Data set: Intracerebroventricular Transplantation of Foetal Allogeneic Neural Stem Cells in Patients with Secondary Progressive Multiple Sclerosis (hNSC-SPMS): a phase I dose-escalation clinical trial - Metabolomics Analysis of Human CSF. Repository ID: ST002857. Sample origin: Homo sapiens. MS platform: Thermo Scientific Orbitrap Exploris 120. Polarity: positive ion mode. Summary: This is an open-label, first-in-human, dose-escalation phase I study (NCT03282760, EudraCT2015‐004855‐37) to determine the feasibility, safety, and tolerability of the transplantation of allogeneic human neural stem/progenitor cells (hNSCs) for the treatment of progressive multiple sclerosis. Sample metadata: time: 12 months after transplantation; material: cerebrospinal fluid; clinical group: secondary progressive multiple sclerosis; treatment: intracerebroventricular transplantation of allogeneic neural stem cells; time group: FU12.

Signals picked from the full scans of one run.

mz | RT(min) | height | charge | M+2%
99.014 | 1.88 | 2.3e6 | - | -
606.406 | 1.88 | 1.1e6 | - | -
650.433 | 1.88 | 9.7e5 | - | -
171.099 | 1.88 | 2.3e6 | - | -
77.999 | 1.88 | 1.1e6 | - | -
89.507 | 1.89 | 1.7e7 | - | -
74.096 | 1.89 | 2.1e6 | - | -
99.014 | 1.89 | 2.1e6 | - | -
90.009 | 1.89 | 9.3e5 | - | -
403.233 | 1.89 | 5.8e6 | 1 | -
371.101 | 1.89 | 9.7e5 | 1 | -
118.086 | 1.89 | 8.5e5 | - | -
154.990 | 1.90 | 7.0e6 | - | -
131.974 | 1.90 | 1.4e6 | - | -
620.422 | 1.90 | 8.3e5 | - | -
99.513 | 1.92 | 8.8e5 | - | -
109.023 | 1.93 | 2.3e6 | - | -
118.528 | 1.93 | 1.5e6 | - | -
182.985 | 1.94 | 1.1e7 | 1 | 5
141.959 | 1.94 | 5.5e6 | 1 | -
159.969 | 1.94 | 1.7e6 | - | -
167.055 | 1.94 | 8.1e6 | 1 | 7
149.045 | 1.94 | 6.7e6 | 1 | 7
190.071 | 1.94 | 3.9e6 | 1 | 6
111.020 | 1.94 | 3.7e6 | - | -
99.014 | 1.94 | 1.8e6 | - | -
110.020 | 1.95 | 3.2e7 | - | -
110.522 | 1.95 | 2.9e6 | - | -
112.018 | 1.95 | 1.4e6 | - | -
110.521 | 1.95 | 8.5e5 | - | -
185.115 | 1.96 | 4.2e6 | 1 | -
163.133 | 1.96 | 1.1e6 | - | -
121.966 | 1.96 | 1.7e6 | - | -
407.250 | 1.98 | 1.8e6 | 1 | -
114.074 | 1.98 | 1.2e7 | 1 | 4
407.756 | 1.98 | 1.4e6 | - | -
419.756 | 1.98 | 1.1e6 | 2 | -
420.764 | 1.98 | 1.1e6 | - | -
274.274 | 1.99 | 3.7e6 | 1 | -
301.285 | 1.99 | 8.3e5 | - | -
406.748 | 1.99 | 3.6e6 | - | -
145.986 | 1.99 | 1.5e6 | - | -
315.134 | 2.01 | 8.8e5 | - | -
123.964 | 2.01 | 1.1e6 | - | -
387.274 | 2.01 | 8.8e5 | 1 | -
144.982 | 2.02 | 3.0e7 | - | -
146.980 | 2.02 | 1.5e7 | - | -
427.267 | 2.02 | 2.7e6 | 1 | 3
300.290 | 2.02 | 1.6e6 | - | -
784.586 | 2.04 | 5.9e6 | - | -
230.248 | 2.04 | 2.5e6 | 1 | -
703.575 | 2.04 | 1.3e6 | 1 | -
785.589 | 2.06 | 2.7e6 | - | -
295.227 | 2.06 | 1.9e6 | 1 | -
227.164 | 2.06 | 1.0e6 | - | -
331.248 | 2.07 | 3.2e6 | 1 | -
353.230 | 2.07 | 2.7e6 | 1 | -
299.110 | 2.07 | 1.6e6 | - | -
758.570 | 2.07 | 2.2e7 | - | -
760.585 | 2.07 | 9.5e6 | 1 | 11
786.601 | 2.07 | 6.6e6 | 1 | -
810.602 | 2.07 | 2.2e6 | - | -
427.267 | 2.07 | 1.4e6 | 1 | -
405.285 | 2.07 | 9.5e5 | - | -
780.552 | 2.12 | 1.2e7 | 1 | -
782.569 | 2.12 | 7.1e6 | 1 | -
808.584 | 2.12 | 4.2e6 | 1 | -
806.568 | 2.12 | 2.9e6 | 1 | -
848.539 | 2.12 | 1.3e6 | 1 | -
832.584 | 2.12 | 1.1e6 | 1 | -
223.064 | 2.13 | 7.0e7 | 1 | 10
759.573 | 2.13 | 9.9e6 | - | -
224.063 | 2.13 | 9.8e6 | 1 | 7
182.985 | 2.13 | 6.7e6 | 1 | 5
141.959 | 2.13 | 2.5e6 | - | -
90.977 | 2.13 | 1.5e6 | - | -
248.059 | 2.13 | 1.3e6 | 1 | 8
616.177 | 2.13 | 1.3e6 | 1 | 9
264.090 | 2.13 | 1.1e6 | - | -
811.605 | 2.13 | 1.1e6 | - | -
804.552 | 2.13 | 1.1e6 | 1 | -
445.120 | 2.13 | 1.0e6 | 1 | 26
159.969 | 2.13 | 8.5e5 | - | -
98.512 | 2.14 | 4.0e6 | - | -
353.230 | 2.14 | 3.4e6 | 1 | -
331.248 | 2.14 | 2.4e6 | 1 | -
295.227 | 2.14 | 9.2e5 | - | -
110.020 | 2.15 | 6.5e6 | - | -
154.990 | 2.15 | 1.1e6 | 1 | -
89.507 | 2.16 | 2.1e6 | - | -
158.154 | 2.18 | 2.8e6 | 1 | -
415.212 | 2.19 | 7.7e7 | 1 | 4
437.193 | 2.19 | 3.8e7 | 1 | 4
432.238 | 2.19 | 3.4e7 | 1 | 4
851.398 | 2.19 | 1.1e7 | 1 | -
846.443 | 2.19 | 8.1e6 | 1 | -
531.274 | 2.19 | 4.4e6 | 1 | -
460.270 | 2.19 | 3.5e6 | 1 | -
281.138 | 2.19 | 2.1e6 | 1 | -
458.254 | 2.19 | 1.8e6 | 1 | -
255.582 | 2.19 | 1.3e6 | 2 | -
442.171 | 2.19 | 1.3e6 | 2 | -
119.085 | 2.19 | 1.0e6 | - | -
397.201 | 2.19 | 9.9e5 | 1 | -
235.069 | 2.19 | 8.6e5 | 2 | -
355.070 | 2.20 | 2.2e6 | - | -
413.073 | 2.20 | 1.2e6 | 1 | 15
188.092 | 2.23 | 8.5e5 | - | -
223.064 | 2.27 | 4.5e6 | 1 | 9
297.082 | 2.27 | 4.3e6 | 1 | 14
182.985 | 2.27 | 2.3e6 | 1 | 10
337.075 | 2.27 | 9.9e5 | - | -
236.110 | 2.27 | 9.9e5 | - | -
447.099 | 2.30 | 1.9e6 | 1 | 20
429.089 | 2.30 | 8.4e5 | 1 | 18
487.092 | 2.31 | 4.3e6 | 1 | 22
482.137 | 2.31 | 1.2e6 | 1 | 20
487.092 | 2.34 | 1.7e6 | 1 | 18
447.099 | 2.34 | 1.2e6 | 1 | 23
145.985 | 2.38 | 1.5e6 | - | -
103.955 | 2.38 | 9.4e5 | - | -
411.094 | 2.40 | 1.9e7 | 1 | 17
371.101 | 2.40 | 6.8e6 | 1 | 16
389.112 | 2.40 | 6.4e6 | 1 | 17
780.552 | 2.40 | 5.3e6 | - | -
297.082 | 2.40 | 3.8e6 | 1 | 12
807.572 | 2.40 | 1.0e6 | - | -
226.951 | 2.40 | 1.0e6 | - | -
167.055 | 2.40 | 8.7e5 | - | -
395.277 | 2.41 | 3.3e6 | 1 | -
421.233 | 2.42 | 8.3e5 | - | -
707.169 | 2.43 | 1.9e8 | 1 | 51
702.214 | 2.43 | 1.6e8 | 1 | 53
667.177 | 2.43 | 2.5e7 | 1 | 43
445.120 | 2.43 | 9.6e6 | 1 | 20
223.064 | 2.43 | 5.2e6 | 1 | 11
561.111 | 2.43 | 3.7e6 | 1 | 30
429.089 | 2.43 | 3.5e6 | 1 | 15
355.070 | 2.43 | 2.9e6 | 1 | 13
651.146 | 2.43 | 2.5e6 | 1 | 40
730.246 | 2.43 | 2.2e6 | 1 | 45
685.187 | 2.43 | 1.4e6 | 1 | 44
519.139 | 2.43 | 1.2e6 | 1 | -
248.059 | 2.43 | 1.1e6 | - | -
463.131 | 2.43 | 1.0e6 | 1 | 21
723.144 | 2.43 | 9.6e5 | 1 | 66
299.062 | 2.43 | 9.4e5 | - | -
775.157 | 2.43 | 8.3e5 | 1 | -
81.045 | 2.45 | 6.0e6 | - | -
729.151 | 2.46 | 1.0e6 | - | -
561.111 | 2.46 | 3.0e6 | - | -
103.956 | 2.47 | 9.5e5 | - | -
395.277 | 2.47 | 4.0e6 | 1 | 3
147.984 | 2.54 | 1.4e6 | - | -
123.964 | 2.55 | 1.8e6 | - | -
103.955 | 2.56 | 1.8e6 | 1 | 46
90.977 | 2.56 | 1.1e6 | - | -
371.101 | 2.58 | 1.9e7 | 1 | 17
489.106 | 2.58 | 4.4e6 | 1 | 4
553.100 | 2.58 | 2.9e6 | 1 | 16
113.071 | 2.58 | 2.3e6 | - | -
124.087 | 2.58 | 1.6e6 | - | -
507.095 | 2.58 | 1.0e6 | 1 | 25
773.250 | 2.58 | 1.0e6 | 1 | 23
485.113 | 2.59 | 3.0e8 | 1 | 28
463.131 | 2.59 | 7.3e7 | 1 | 22
445.120 | 2.59 | 6.4e7 | 1 | 22
480.158 | 2.59 | 3.5e7 | 1 | 23
223.064 | 2.59 | 1.6e7 | 1 | 12
297.083 | 2.59 | 1.6e7 | 1 | 12
167.055 | 2.59 | 8.4e6 | 1 | 6
149.045 | 2.59 | 4.5e6 | 1 | 8
190.071 | 2.59 | 3.3e6 | 1 | 7
298.082 | 2.59 | 2.6e6 | 1 | 9
781.556 | 2.59 | 2.4e6 | - | -
224.063 | 2.59 | 2.4e6 | 1 | 7
299.062 | 2.59 | 2.3e6 | - | -
501.087 | 2.59 | 2.0e6 | 1 | 23
429.089 | 2.59 | 1.9e6 | 1 | 22
281.051 | 2.59 | 1.4e6 | - | -
248.059 | 2.59 | 1.3e6 | 1 | 9
467.124 | 2.59 | 1.2e6 | 1 | -
355.070 | 2.59 | 1.0e6 | 1 | 20
449.113 | 2.59 | 1.0e6 | 1 | -
241.074 | 2.59 | 1.0e6 | - | -
832.584 | 2.59 | 9.2e5 | - | -
322.078 | 2.59 | 8.6e5 | - | -
168.055 | 2.59 | 8.2e5 | - | -
857.186 | 2.60 | 1.1e6 | 1 | 60
637.109 | 2.60 | 1.0e6 | - | -
707.170 | 2.61 | 1.2e6 | - | -
702.214 | 2.61 | 8.9e5 | 1 | 43
121.966 | 2.61 | 3.3e6 | 1 | 61
144.982 | 2.62 | 7.2e7 | 1 | 49
105.954 | 2.62 | 9.3e5 | - | -
635.130 | 2.63 | 5.8e6 | 1 | 33
630.175 | 2.63 | 2.9e6 | 1 | 32
103.955 | 2.63 | 1.9e6 | - | -
628.195 | 2.64 | 1.7e6 | 1 | 32
633.151 | 2.64 | 1.7e6 | 1 | 33
659.288 | 2.65 | 2.2e6 | 1 | 7
654.332 | 2.65 | 1.5e6 | 1 | 8
637.306 | 2.65 | 8.3e5 | 1 | 11
595.137 | 2.66 | 1.1e6 | 1 | 28
517.371 | 2.66 | 8.4e5 | 1 | 6
635.130 | 2.66 | 7.4e6 | 1 | 34
630.175 | 2.66 | 3.8e6 | 1 | 32
473.345 | 2.67 | 1.4e6 | 1 | 5
429.319 | 2.68 | 1.8e6 | 1 | 3
90.977 | 2.69 | 2.9e6 | - | -
385.293 | 2.69 | 1.5e6 | 1 | -
315.093 | 2.69 | 1.4e6 | - | -
158.964 | 2.69 | 1.0e6 | - | -
299.062 | 2.69 | 9.2e5 | - | -
336.130 | 2.69 | 8.4e5 | - | -
114.074 | 2.70 | 1.1e6 | 1 | 5
852.231 | 2.71 | 1.1e6 | 1 | 77
103.955 | 2.74 | 1.7e6 | - | -
427.303 | 2.74 | 1.2e6 | 1 | -
850.252 | 2.77 | 1.8e7 | 1 | 66
855.207 | 2.78 | 1.8e7 | 1 | 65
815.215 | 2.78 | 1.0e6 | 1 | 55
545.080 | 2.79 | 1.5e6 | 1 | 24
531.387 | 2.80 | 1.2e6 | 1 | 7
338.342 | 2.80 | 3.3e7 | 1 | 2
463.131 | 2.80 | 2.0e7 | 1 | 22
780.552 | 2.80 | 9.1e6 | 1 | -
782.568 | 2.80 | 5.8e6 | 1 | -
806.568 | 2.80 | 4.8e6 | 1 | -
808.583 | 2.80 | 4.5e6 | 1 | -
226.951 | 2.80 | 4.3e6 | 1 | 1
90.977 | 2.80 | 4.2e6 | - | -
832.583 | 2.80 | 1.9e6 | 1 | -
158.964 | 2.80 | 1.4e6 | - | -
848.539 | 2.80 | 9.4e5 | 1 | -
487.361 | 2.81 | 1.7e6 | 1 | 5
850.252 | 2.82 | 8.0e6 | 1 | 63
443.335 | 2.82 | 2.5e6 | 1 | 4
399.308 | 2.83 | 1.9e6 | 1 | -
331.284 | 2.83 | 4.9e6 | 1 | 2
313.274 | 2.83 | 3.3e6 | 1 | 2
81.045 | 2.83 | 2.7e6 | - | -
113.071 | 2.83 | 1.0e6 | - | -
124.087 | 2.83 | 1.0e6 | - | -
425.215 | 2.84 | 1.6e6 | 1 | -
355.282 | 2.84 | 1.1e6 | 1 | -
147.984 | 2.84 | 8.9e5 | - | -
167.055 | 2.86 | 1.2e6 | - | -
177.040 | 2.86 | 1.1e6 | - | -
627.120 | 2.87 | 3.1e6 | 1 | 37
582.208 | 2.87 | 3.0e6 | 1 | 30
559.131 | 2.87 | 5.5e8 | 1 | 36
519.139 | 2.87 | 5.4e7 | 1 | 25
563.125 | 2.87 | 1.6e7 | 1 | 5
581.114 | 2.87 | 2.2e6 | 1 | 27
149.045 | 2.87 | 2.2e6 | - | -
503.108 | 2.87 | 2.0e6 | 1 | 28
190.071 | 2.87 | 1.8e6 | - | -
575.106 | 2.87 | 1.8e6 | 1 | 30
299.062 | 2.87 | 1.3e6 | - | -
544.109 | 2.87 | 1.2e6 | 1 | 24
281.052 | 2.87 | 1.2e6 | - | -
554.176 | 2.88 | 2.1e8 | 1 | 29
371.101 | 2.88 | 9.3e7 | 1 | 18
537.150 | 2.88 | 2.4e7 | 1 | 26
223.064 | 2.88 | 7.2e6 | 1 | 11
355.070 | 2.88 | 5.7e6 | - | -
558.170 | 2.88 | 5.7e6 | - | -
297.082 | 2.88 | 2.8e6 | - | -
445.120 | 2.88 | 2.7e6 | 1 | 16
248.059 | 2.88 | 1.7e6 | - | -
523.132 | 2.88 | 1.2e6 | 1 | -
224.063 | 2.88 | 1.2e6 | - | -
356.069 | 2.88 | 1.2e6 | 1 | -
375.095 | 2.88 | 1.1e6 | - | -
357.067 | 2.88 | 8.9e5 | - | -
545.080 | 2.88 | 1.2e6 | 1 | 25
463.131 | 2.88 | 1.1e6 | - | -
81.045 | 2.90 | 2.7e6 | - | -
331.284 | 2.91 | 4.7e6 | 1 | 1
313.274 | 2.91 | 2.5e6 | 1 | 2
353.266 | 2.91 | 1.7e6 | 1 | -
709.149 | 2.93 | 9.5e6 | 1 | 44
704.193 | 2.93 | 4.8e6 | 1 | 43
485.113 | 2.93 | 1.9e6 | - | -
425.215 | 2.93 | 1.4e6 | 1 | 5
113.071 | 2.95 | 1.1e6 | - | -
83.060 | 2.95 | 1.0e6 | - | -
124.087 | 2.95 | 9.8e5 | - | -
338.342 | 2.96 | 5.6e6 | 1 | 3
144.982 | 2.96 | 3.7e7 | 1 | 50
121.966 | 2.96 | 1.8e6 | 1 | 61
103.955 | 2.97 | 9.6e5 | - | -
709.149 | 2.99 | 3.5e6 | 1 | 43
704.193 | 2.99 | 2.4e6 | 1 | 39
630.175 | 3.04 | 3.5e6 | 1 | 34
635.130 | 3.04 | 2.5e6 | 1 | 30
703.117 | 3.04 | 1.5e6 | 1 | 34
595.137 | 3.04 | 1.0e6 | 1 | 27
649.146 | 3.06 | 1.0e6 | 1 | 31
644.190 | 3.06 | 9.7e5 | 1 | 37
499.128 | 3.11 | 1.1e7 | 1 | 22
494.173 | 3.11 | 7.5e6 | 1 | 22
445.120 | 3.11 | 4.9e6 | 1 | 20
477.146 | 3.11 | 1.5e6 | 1 | 21
74.096 | 3.12 | 1.3e6 | 1 | -
90.977 | 3.14 | 1.5e6 | - | -
619.099 | 3.21 | 2.0e6 | 1 | 34
614.143 | 3.21 | 1.3e6 | 1 | 37
642.211 | 3.23 | 4.2e6 | 1 | 37
647.166 | 3.23 | 3.6e6 | 1 | 34
359.316 | 3.24 | 1.9e6 | 1 | 2
341.305 | 3.24 | 1.1e6 | 1 | 3
690.141 | 3.25 | 1.4e6 | 1 | 41
695.097 | 3.25 | 1.1e6 | 1 | 41
633.150 | 3.30 | 3.8e8 | 1 | 45
656.227 | 3.30 | 3.0e6 | - | -
619.099 | 3.30 | 1.1e6 | - | -
223.064 | 3.31 | 4.8e7 | 1 | 9
371.101 | 3.31 | 4.3e7 | 1 | 18
593.158 | 3.31 | 3.6e7 | 1 | 32
445.120 | 3.31 | 1.8e7 | 1 | 21
355.070 | 3.31 | 8.6e6 | - | -
611.169 | 3.31 | 7.3e6 | 1 | 29
224.063 | 3.31 | 6.9e6 | 1 | 8
577.127 | 3.31 | 3.1e6 | 1 | 31
297.082 | 3.31 | 2.9e6 | - | -
389.112 | 3.31 | 2.6e6 | 1 | 16
248.059 | 3.31 | 2.4e6 | 1 | 7
403.233 | 3.31 | 2.0e6 | - | -
356.069 | 3.31 | 1.9e6 | - | -
241.074 | 3.31 | 1.8e6 | - | -
519.139 | 3.31 | 1.8e6 | 1 | -
463.131 | 3.31 | 1.4e6 | - | -
331.284 | 3.31 | 1.3e6 | - | -
357.067 | 3.31 | 1.3e6 | - | -
264.090 | 3.31 | 1.1e6 | - | -
299.062 | 3.31 | 1.0e6 | - | -
429.089 | 3.31 | 9.5e5 | - | -
308.026 | 3.31 | 8.3e5 | - | -
628.195 | 3.32 | 2.1e8 | 1 | 41
701.138 | 3.32 | 2.4e6 | 1 | 41
655.133 | 3.32 | 2.3e6 | 1 | 38
657.227 | 3.32 | 1.4e6 | - | -
649.125 | 3.32 | 1.2e6 | 1 | -
658.223 | 3.32 | 1.0e6 | 1 | 26
785.147 | 3.35 | 2.9e6 | 1 | 50
359.316 | 3.37 | 1.5e6 | 1 | 3
857.186 | 3.38 | 5.3e6 | 1 | 66
783.168 | 3.38 | 4.6e6 | 1 | 52
778.212 | 3.39 | 2.6e6 | 1 | 46
852.231 | 3.39 | 1.9e6 | 1 | 59
762.181 | 3.44 | 9.5e5 | 1 | 51
929.226 | 3.52 | 3.6e6 | 1 | 71
924.271 | 3.52 | 3.2e6 | 1 | 72
716.230 | 3.54 | 1.1e6 | 1 | 37
721.185 | 3.54 | 9.2e5 | 1 | 47
785.147 | 3.55 | 1.0e6 | 1 | 51
90.977 | 3.57 | 1.5e6 | - | -
723.165 | 3.60 | 9.7e5 | 1 | 38
709.149 | 3.63 | 1.3e6 | 1 | 40
704.193 | 3.63 | 1.1e6 | 1 | 42
74.096 | 3.63 | 1.3e6 | - | -
804.266 | 3.66 | 1.1e6 | - | -
803.170 | 3.67 | 1.6e6 | - | -
781.188 | 3.67 | 9.8e7 | 1 | 60
779.231 | 3.67 | 1.8e7 | 1 | -
785.149 | 3.67 | 2.6e6 | 1 | 53
804.171 | 3.67 | 1.4e6 | 1 | 27
741.196 | 3.68 | 6.2e6 | 1 | 47
371.101 | 3.68 | 2.1e6 | 1 | 14
776.233 | 3.69 | 6.7e7 | 1 | 61
445.120 | 3.69 | 1.2e6 | - | -
74.096 | 3.70 | 1.3e6 | - | -
573.147 | 3.71 | 1.2e7 | 1 | 27
568.192 | 3.71 | 1.0e7 | 1 | 27
519.139 | 3.71 | 2.4e6 | 1 | 23
709.149 | 3.73 | 4.3e6 | 1 | 37
704.193 | 3.73 | 2.8e6 | 1 | 40
669.156 | 3.73 | 1.3e6 | 1 | 34
785.147 | 3.73 | 1.5e6 | 1 | 56
780.192 | 3.73 | 9.6e5 | - | -
595.223 | 3.76 | 1.4e6 | 1 | 23
628.195 | 3.77 | 1.3e6 | - | -
425.215 | 3.78 | 3.1e6 | 1 | 3
633.151 | 3.78 | 3.0e6 | 1 | 33
559.132 | 3.78 | 2.7e6 | 1 | 24
794.567 | 3.78 | 1.1e6 | 2 | -
782.568 | 3.78 | 5.1e6 | 1 | -
808.584 | 3.78 | 3.2e6 | 1 | -
806.568 | 3.78 | 3.0e6 | 1 | -
543.100 | 3.78 | 1.5e6 | 1 | 27
848.539 | 3.78 | 1.3e6 | 1 | -
485.113 | 3.78 | 1.2e6 | 1 | 22
124.087 | 3.78 | 9.0e5 | - | -
226.951 | 3.79 | 1.6e7 | 1 | -
90.977 | 3.79 | 7.6e6 | - | -
780.552 | 3.79 | 6.7e6 | 1 | -
430.914 | 3.79 | 5.1e6 | 1 | -
362.926 | 3.79 | 4.6e6 | 1 | -
